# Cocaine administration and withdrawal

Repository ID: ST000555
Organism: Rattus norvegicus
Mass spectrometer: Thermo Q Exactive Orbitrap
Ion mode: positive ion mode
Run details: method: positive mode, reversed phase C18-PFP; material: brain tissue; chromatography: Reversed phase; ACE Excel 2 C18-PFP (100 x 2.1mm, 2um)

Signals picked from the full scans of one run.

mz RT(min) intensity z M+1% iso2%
376.2 3.72 5.9e4 - - -
562.5 3.72 5.0e4 1 39 -
425.9 3.72 4.3e4 - - -
661.1 3.72 3.6e4 - - -
125.2 3.72 3.3e4 - - -
842.8 3.72 3.0e4 - - -
254.2 3.72 2.8e4 - - -
185.2 3.73 1.1e5 - - -
874.1 3.73 6.5e4 1 36 -
871.4 3.73 4.9e4 - - -
250.1 3.73 4.1e4 - - -
881.5 3.73 2.9e4 - - -
194.2 3.74 6.7e4 - - -
103.2 3.74 5.6e4 - - -
375.2 3.74 4.4e4 - - -
871.8 3.74 3.6e4 - - -
245.1 3.74 2.7e4 - - -
710.5 3.74 7.3e4 - - -
852.1 3.75 6.9e4 - - -
504.5 3.75 4.1e4 - - -
903.8 3.75 4.0e4 - - -
436.9 3.76 9.5e4 1 44 -
584.4 3.76 5.1e4 - - -
448.4 3.76 2.8e4 - - -
883.7 3.76 8.5e4 1 47 -
896.9 3.76 5.8e4 1 88 -
428.3 3.76 5.5e4 - - -
448.0 3.76 5.0e4 - - -
887.7 3.76 4.8e4 1 63 -
911.1 3.76 4.4e4 1 58 -
872.4 3.76 3.4e4 - - -
894.3 3.76 3.2e4 - - -
928.8 3.76 2.9e4 - - -
204.9 3.77 6.8e4 - - -
889.4 3.77 5.4e4 - - -
901.0 3.77 3.8e4 - - -
193.2 3.78 5.5e4 - - -
900.5 3.78 3.3e4 - - -
953.3 3.78 2.9e4 1 83 -
165.1 3.78 9.3e4 - - -
